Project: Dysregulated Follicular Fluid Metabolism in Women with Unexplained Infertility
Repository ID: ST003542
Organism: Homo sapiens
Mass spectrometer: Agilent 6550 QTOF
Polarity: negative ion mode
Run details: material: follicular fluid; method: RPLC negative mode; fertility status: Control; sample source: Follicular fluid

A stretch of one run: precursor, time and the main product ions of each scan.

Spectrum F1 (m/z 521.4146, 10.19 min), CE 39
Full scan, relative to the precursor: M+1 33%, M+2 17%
strong (>30%): 391.3134 503.4083 521.4211
medium (5-30%): 115.0381 129.0886 225.2210 237.2031 237.2204 249.1798 279.2324 297.2451 347.3245 363.2828 377.3412 403.3211 441.4025 459.4164 460.4303 477.4205 485.3909 504.3718 504.4138

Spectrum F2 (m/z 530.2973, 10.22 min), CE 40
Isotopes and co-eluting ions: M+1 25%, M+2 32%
strong (>30%): 255.2296
medium (5-30%): 224.0674 256.2302
weak (<5%): 168.0409

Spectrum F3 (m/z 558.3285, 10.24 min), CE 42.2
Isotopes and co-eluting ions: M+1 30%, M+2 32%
strong (>30%): 283.2599
medium (5-30%): 224.0668 281.2438 284.2612
weak (<5%): 122.9827 152.9895 168.0381 242.0657 281.2285 282.2354 285.2636

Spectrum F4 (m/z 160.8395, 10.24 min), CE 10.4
strong (>30%): 160.8415
medium (5-30%): 118.0138 118.0286 119.0227 140.9891

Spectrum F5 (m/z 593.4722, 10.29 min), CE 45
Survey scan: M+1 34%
strong (>30%): 277.2148 279.2299 297.2383 315.2493 575.4583 593.4672
medium (5-30%): 171.0993 172.1059 201.1086 281.2135 281.2425 298.2411 313.2327 315.2158 316.2455 557.4182 557.4559 559.4605 575.4072 576.4727 577.4678 578.4770

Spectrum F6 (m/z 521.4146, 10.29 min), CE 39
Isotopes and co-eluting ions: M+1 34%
strong (>30%): 143.0609 193.1284 225.2173 249.1704 251.1906 271.2240 347.3269 391.3144 505.4244 521.4111
medium (5-30%): 109.0413 113.0925 222.9952 228.9144 279.2315 298.2511 392.3231 403.2937 441.4048 503.3997 504.4034 506.4211

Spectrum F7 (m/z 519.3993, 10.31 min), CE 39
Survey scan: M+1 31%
strong (>30%): 111.0790 113.0911 143.0708 197.1849 249.1830 251.2371 267.1957 271.2213 297.2378 298.2386 347.3282 359.3307 391.3172 403.3181 405.3361 459.4167 460.4141 461.3894 485.3820 501.3959 503.4034 504.4147

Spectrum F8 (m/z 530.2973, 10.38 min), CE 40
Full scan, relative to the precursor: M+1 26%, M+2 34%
strong (>30%): 255.2290
medium (5-30%): 224.0660 256.2321
weak (<5%): 168.0410 256.2037

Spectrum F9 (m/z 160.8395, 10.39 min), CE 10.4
strong (>30%): 119.0136 160.8399
medium (5-30%): 116.9266 118.0173 127.8671 134.9984

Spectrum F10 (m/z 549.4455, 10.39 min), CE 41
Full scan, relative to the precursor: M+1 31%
strong (>30%): 111.0784 113.0235 125.0935 155.1451 167.1322 171.0931 225.2171 253.2116 271.2261 279.2221 295.2213 297.2411 433.3423 433.3659 449.3956 489.4614 513.4305 515.4161 531.4398 532.4410 533.4427 549.4473

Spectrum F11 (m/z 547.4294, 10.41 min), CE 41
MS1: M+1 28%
strong (>30%): 113.0947 251.1995 253.2108 267.1906 269.2118 271.2219 277.2154 279.2308 375.3614 387.3613 431.2888 433.3488 487.4425 513.4272 529.4249 531.4357
medium (5-30%): 125.0925 295.2124 469.4382 514.4302 532.4401 547.4326

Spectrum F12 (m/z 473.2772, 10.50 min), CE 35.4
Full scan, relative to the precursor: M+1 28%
strong (>30%): 473.2736
medium (5-30%): 205.1568 206.1599
weak (<5%): 108.9719 128.9889 130.9900 188.8948 216.9886 260.9964 285.9617 302.9671 306.9621 307.0047 319.9754 337.0022 352.9658 365.0143 391.0480 437.3402 437.3557 457.2549 457.3479

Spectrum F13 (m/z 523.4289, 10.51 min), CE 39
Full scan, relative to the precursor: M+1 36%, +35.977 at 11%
strong (>30%): 225.2115 253.2134 269.2117 271.2192 272.2307 479.4416 505.4230 523.4308
medium (5-30%): 197.1911 243.1941 251.1935 264.9363 279.2270 297.9889 461.3878 461.4335 462.4373 464.4504 479.4093 505.3947 506.4280 508.4415

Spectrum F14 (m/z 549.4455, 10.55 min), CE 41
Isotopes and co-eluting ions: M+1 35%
strong (>30%): 171.0968 225.2126 253.2135 269.2050 271.2245 295.2238 297.2420 489.4537 507.4743 533.4531 534.4525 549.4489
medium (5-30%): 125.0942 277.2160 278.2095 279.2249 296.2262 365.3289 505.4617 507.4271 508.4812 515.4101

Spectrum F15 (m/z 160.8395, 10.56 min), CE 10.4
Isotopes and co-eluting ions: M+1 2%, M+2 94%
strong (>30%): 160.8369
medium (5-30%): 116.9240 116.9906 118.0259 118.9991 142.9848
weak (<5%): 107.9959

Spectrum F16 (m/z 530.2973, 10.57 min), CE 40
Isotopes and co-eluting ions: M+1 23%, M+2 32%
strong (>30%): 255.2283
medium (5-30%): 224.0641 256.2318
weak (<5%): 469.4328 513.4227

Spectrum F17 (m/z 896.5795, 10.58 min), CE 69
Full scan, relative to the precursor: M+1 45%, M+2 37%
strong (>30%): 101.0212 113.0234 280.2402 280.2563
medium (5-30%): 119.0343 131.0343 143.0249 144.0157 161.0381 162.8418 169.0480 238.2220 242.9796 258.9468 284.9852 294.2184 296.2570 331.9720 392.9991 455.9951 460.9738 464.9731

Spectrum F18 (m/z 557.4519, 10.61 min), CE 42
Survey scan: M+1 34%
strong (>30%): 283.2596 495.4424 539.4403 541.4564
medium (5-30%): 168.0375 214.9939 221.1279 252.9861 279.2263 281.2118 281.2443 284.2652 496.4554 497.4615 515.4702 539.3881 540.4214 540.4493 541.3919 541.4180 542.4572 557.4504

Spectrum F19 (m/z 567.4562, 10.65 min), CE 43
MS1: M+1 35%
strong (>30%): 225.2176 271.2232 315.2486
medium (5-30%): 201.1088 226.1986 226.2216 253.2148 269.2096 272.2282 279.2145 279.2273 283.2638 295.2238 297.2402 313.2325 316.2553 471.4413 489.4521 525.4656 525.4828 551.4588 567.4580

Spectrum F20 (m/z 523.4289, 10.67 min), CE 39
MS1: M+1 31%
strong (>30%): 225.2177 271.2224 272.2299
medium (5-30%): 114.1011 116.0692 171.9771 226.2149 235.1991 240.9875 243.1894 250.1864 251.1933 253.2135 269.2067 298.9920 326.0013 365.0076 461.4311 464.9684 480.4289 505.4169 507.4298

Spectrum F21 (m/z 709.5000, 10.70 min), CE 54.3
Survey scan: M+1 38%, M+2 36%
strong (>30%): 168.0394
medium (5-30%): 169.0436

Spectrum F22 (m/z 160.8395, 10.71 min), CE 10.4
strong (>30%): 114.9992 116.9279 118.0099 119.0295 120.9365 122.9896 142.9810 145.9750

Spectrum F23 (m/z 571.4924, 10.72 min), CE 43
strong (>30%): 277.2121 279.2291 295.2189
medium (5-30%): 125.0976 141.1255 171.0984 224.0673 250.2138 264.9892 273.1836 296.2269 297.2360 317.2540 319.2011 385.9695 388.2743 390.9586 455.3504 475.4805 485.3390 557.4348 557.4557

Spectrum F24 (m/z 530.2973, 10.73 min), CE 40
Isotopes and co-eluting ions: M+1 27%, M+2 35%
strong (>30%): 255.2278
medium (5-30%): 224.0674 256.2323
weak (<5%): 168.0397 469.4323 513.4286 515.4464

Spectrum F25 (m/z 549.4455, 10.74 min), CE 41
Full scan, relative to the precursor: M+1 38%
strong (>30%): 225.2179 253.2114 271.2230 279.2274 295.2246 297.2394 507.4713
medium (5-30%): 226.2241 226.8125 258.9877 267.1925 269.2122 272.2220 280.2338 281.2378 296.2284 366.3425 489.4590 508.4366 508.4720 533.4427 534.4537

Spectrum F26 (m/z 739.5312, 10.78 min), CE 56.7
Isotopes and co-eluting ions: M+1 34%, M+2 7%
strong (>30%): 168.0402
medium (5-30%): 169.0424 279.2307

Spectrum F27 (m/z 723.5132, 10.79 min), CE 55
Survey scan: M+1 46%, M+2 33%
strong (>30%): 168.0402
medium (5-30%): 140.0094 279.2301 304.2321
weak (<5%): 169.0342 280.2292 303.2163

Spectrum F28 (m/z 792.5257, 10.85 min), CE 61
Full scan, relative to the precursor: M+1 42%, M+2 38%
strong (>30%): 255.2295 279.2289
medium (5-30%): 168.0406 256.2310 280.2332
weak (<5%): 224.0643 281.2417

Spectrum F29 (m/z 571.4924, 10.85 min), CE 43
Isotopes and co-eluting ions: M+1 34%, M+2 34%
strong (>30%): 253.2474 265.0053 268.0694 276.2023 304.9853 307.9816 340.9718 342.9786 345.2322 348.9711 364.9941 390.9963 394.9846 395.9797 405.9856 406.9751 429.9660 440.3821 485.0292 492.9961 555.4702 557.4379

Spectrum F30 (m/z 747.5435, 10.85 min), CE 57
strong (>30%): 168.0398
medium (5-30%): 169.0448 303.2191

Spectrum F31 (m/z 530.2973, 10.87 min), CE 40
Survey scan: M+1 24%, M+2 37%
strong (>30%): 255.2293
medium (5-30%): 224.0663 256.2318
weak (<5%): 152.9966 168.0361 257.2364

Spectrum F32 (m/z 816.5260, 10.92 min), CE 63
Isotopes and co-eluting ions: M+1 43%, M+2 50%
strong (>30%): 255.2287 279.2283 303.2294
medium (5-30%): 168.0397 224.0675 256.2329 259.2439 280.2312 281.2431 304.2336 305.2462

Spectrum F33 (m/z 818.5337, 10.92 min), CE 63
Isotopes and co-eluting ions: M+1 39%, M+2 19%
strong (>30%): 255.2296 279.2287 280.2339 281.2414 305.2430
medium (5-30%): 168.0392 224.0676 256.2265 257.2355 282.2481 303.2291 304.2333 306.2448
weak (<5%): 107.9780 242.0814 255.1815 259.2275 280.1924 283.2561 304.1924 306.2061

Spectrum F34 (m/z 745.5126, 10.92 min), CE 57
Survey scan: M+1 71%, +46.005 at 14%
strong (>30%): 168.0399
medium (5-30%): 140.0067 169.0451 303.2302
weak (<5%): 115.0728 196.0331

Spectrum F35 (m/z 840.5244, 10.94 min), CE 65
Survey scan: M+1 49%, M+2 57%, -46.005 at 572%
strong (>30%): 168.0360 255.2298 279.2274
medium (5-30%): 224.0663 225.0706 256.2331 259.2399 279.1807 280.2256 281.2421 283.2313 303.1835 303.2242 304.2281 305.2476
weak (<5%): 133.1000 143.0851 224.0436 231.2080 282.2420 285.2204 327.2333

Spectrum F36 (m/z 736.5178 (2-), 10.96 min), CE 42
strong (>30%): 168.0403 687.5388
medium (5-30%): 688.5414 689.5469
weak (<5%): 169.0442

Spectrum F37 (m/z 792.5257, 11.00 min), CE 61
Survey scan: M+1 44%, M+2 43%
strong (>30%): 255.2293 279.2291
medium (5-30%): 168.0400 256.2344 280.2323 281.2437

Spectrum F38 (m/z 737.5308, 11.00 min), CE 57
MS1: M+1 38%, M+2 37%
strong (>30%): 168.0401
weak (<5%): 169.0465 687.5377

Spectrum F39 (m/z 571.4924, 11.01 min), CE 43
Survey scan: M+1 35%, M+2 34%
strong (>30%): 264.9800 277.9824 314.9820 338.9915 339.9868 346.9879 347.0099 354.9741 412.9799 414.9448 503.4798 516.9671 517.4343 552.9699
medium (5-30%): 254.9727 290.0043 328.9883 367.2928 381.3737 389.9127 513.4105 539.4211

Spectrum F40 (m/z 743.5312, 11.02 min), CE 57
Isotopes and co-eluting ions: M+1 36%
strong (>30%): 168.0405 255.2290 279.2281 280.2321 281.2406
medium (5-30%): 113.0218 115.0724 140.0076 152.9945 196.0255 224.0478 256.2026 256.2310 282.2467 283.2410 283.2643 284.2341 284.2624 285.2681 313.2103 593.4031 593.4531

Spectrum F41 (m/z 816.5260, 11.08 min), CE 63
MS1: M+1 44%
strong (>30%): 168.0410 255.2289 279.2294 303.2274 305.2434
medium (5-30%): 224.0647 225.0716 256.2337 259.2365 280.2329 281.2441 282.2301 304.2304 306.2460
weak (<5%): 130.9624 152.9975 282.2481 283.2603 303.1854

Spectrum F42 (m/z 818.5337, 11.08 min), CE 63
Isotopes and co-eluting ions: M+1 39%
strong (>30%): 255.2293 279.2288 281.2418 305.2440
medium (5-30%): 168.0404 224.0638 256.2332 280.2291 282.2481 283.2604 303.2246 304.2320 306.2478
weak (<5%): 168.0141 225.0686 256.2111 259.2405 282.2112

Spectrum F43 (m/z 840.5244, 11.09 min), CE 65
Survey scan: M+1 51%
strong (>30%): 168.0405 255.2278 279.2280 281.2439 303.2274
medium (5-30%): 152.9734 152.9931 224.0666 256.2316 279.1816 282.2460 283.2380 283.2611 305.2440 306.2517 327.2274 329.2399
weak (<5%): 257.2297 280.2255 304.2236 329.1852 445.9312

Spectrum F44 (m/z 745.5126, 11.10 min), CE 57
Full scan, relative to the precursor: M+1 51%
strong (>30%): 168.0400 255.2292 281.2439 282.2493
medium (5-30%): 107.0864 115.0704 140.0036 152.9866 163.0085 196.0343 256.2309 265.2492 279.2311 280.2001 283.2605 303.2272 340.0038 361.9816 483.0345 593.4637 661.5165 662.5195

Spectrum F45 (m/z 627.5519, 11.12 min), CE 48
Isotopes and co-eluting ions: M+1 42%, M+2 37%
strong (>30%): 109.0045 178.9599 181.9864 187.0853 276.9962 288.9524 340.9823 342.9616 346.9410 359.9814 364.9799 376.9786 382.9992 398.2307 400.9704 402.9810 420.9881 422.1397 426.9537 444.9609 449.4673 593.5776

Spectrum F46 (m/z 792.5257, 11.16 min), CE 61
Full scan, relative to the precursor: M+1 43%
strong (>30%): 255.2296 279.2296
medium (5-30%): 168.0404 256.2334 280.2313 281.2435 282.2487

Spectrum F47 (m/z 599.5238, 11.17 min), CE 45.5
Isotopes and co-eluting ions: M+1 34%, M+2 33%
strong (>30%): 125.0801 127.0338 154.9847 211.9492 230.9842 234.9705 247.1651 256.9950 262.1860 288.9471 309.9829 326.9830 347.9556 350.9935 390.9663 396.9367 420.9239 488.9517 499.9677 521.9838 563.5666 565.4114

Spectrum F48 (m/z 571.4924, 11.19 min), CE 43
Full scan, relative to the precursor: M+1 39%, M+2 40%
strong (>30%): 102.9935 112.0832 122.9823 130.9918 166.0201 170.9876 199.0145 216.9736 224.1374 239.9982 247.0182 296.1868 303.9858 314.0071 318.9495 321.0154 328.9983 343.9718 351.0002 379.9592 402.9538 438.9761

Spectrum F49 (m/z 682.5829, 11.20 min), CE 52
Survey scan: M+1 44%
strong (>30%): 137.9790 168.0325 184.9854 199.0003 284.9799 292.9834 312.9820 343.9137 350.9763 356.9430 383.2695 384.8893 414.9874 416.9756 423.9440 426.9825 441.0258 448.9669 455.0061 458.9288 500.9733 570.9557

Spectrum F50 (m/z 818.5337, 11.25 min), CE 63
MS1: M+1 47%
strong (>30%): 279.2290 283.2595
medium (5-30%): 168.0398 224.0637 255.2290 280.2326 281.2435 305.2439 306.2450
weak (<5%): 256.2347 284.2651 303.2264 307.2602

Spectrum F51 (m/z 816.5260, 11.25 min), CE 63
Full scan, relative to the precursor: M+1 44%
strong (>30%): 255.2288 279.2294 281.2444 305.2440
medium (5-30%): 168.0392 224.0678 256.2327 280.2305 283.2592 303.2273 306.2405
weak (<5%): 152.9936 282.2448 283.2192 304.2263

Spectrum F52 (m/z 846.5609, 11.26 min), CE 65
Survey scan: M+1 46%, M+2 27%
strong (>30%): 168.0394 283.2578 305.2430
medium (5-30%): 169.0411 279.2319 284.2642 303.2287 304.2315 306.2469 307.2606
weak (<5%): 112.9850 116.9945 125.0960 184.9770 224.0658 242.0785 255.2115 255.2334 281.2371 282.2499 285.2681

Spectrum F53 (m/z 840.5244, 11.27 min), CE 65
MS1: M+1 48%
strong (>30%): 168.0405 255.2277 281.2412 283.2576 303.2289
medium (5-30%): 152.9948 224.0371 224.0664 253.1958 256.2336 279.2280 281.1917 282.2485 283.2145 304.2249 305.2445 327.2252 329.2448
weak (<5%): 148.9870 256.2023 280.2287 303.1721

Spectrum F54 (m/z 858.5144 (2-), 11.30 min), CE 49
strong (>30%): 152.9930 241.0080 279.2282 281.2431 283.2585
medium (5-30%): 168.0402 222.9976 242.0120 255.2264 256.2309 259.0182 280.2344 297.0343 303.2277 304.2299 305.2425 315.0438 419.2520 581.3026 599.3163 861.4078 861.5409

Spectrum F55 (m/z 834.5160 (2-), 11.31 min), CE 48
strong (>30%): 152.9921 241.0077 255.2274 279.2271 281.2435
medium (5-30%): 113.0221 152.9642 168.0390 222.9938 253.2138 256.2318 259.0208 279.1928 280.2337 282.2477 283.2306 283.2575 391.2206 392.2165 553.2719 784.6328 836.5279

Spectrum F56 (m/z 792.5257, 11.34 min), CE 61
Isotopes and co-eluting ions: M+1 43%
strong (>30%): 255.2295 279.2296 281.2451
medium (5-30%): 168.0400 224.0633 256.2293 280.2297 282.2479
weak (<5%): 152.9924

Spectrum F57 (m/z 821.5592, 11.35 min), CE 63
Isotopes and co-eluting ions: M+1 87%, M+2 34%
strong (>30%): 168.0398 279.2279 280.2310 283.2600
medium (5-30%): 224.0652 255.2298 281.2418 282.2466 284.2618
weak (<5%): 169.0434 224.0477

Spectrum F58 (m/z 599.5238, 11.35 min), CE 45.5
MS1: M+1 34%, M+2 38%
strong (>30%): 112.9809 125.0918 137.0204 150.9967 168.9892 220.0305 221.0860 244.9927 256.9509 261.1257 264.0098 292.2747 293.0336 300.9822 308.9932 324.9841 332.9919 335.0003 374.9727 392.9939 399.0048 454.9697

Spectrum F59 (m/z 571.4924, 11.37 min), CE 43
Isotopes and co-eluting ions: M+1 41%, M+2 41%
strong (>30%): 152.9846 161.0647 169.0941 192.9994 193.0280 199.0298 240.9819 252.9550 266.9873 282.9818 301.7982 322.9532 324.9899 328.9756 330.9174 358.9692 358.9919 364.9343 370.9713 434.9406 477.9598 534.9258

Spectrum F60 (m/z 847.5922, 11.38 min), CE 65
strong (>30%): 168.0393
medium (5-30%): 169.0434 283.2583 284.2595 305.2417 306.2441
weak (<5%): 279.2274 303.2330 307.2595
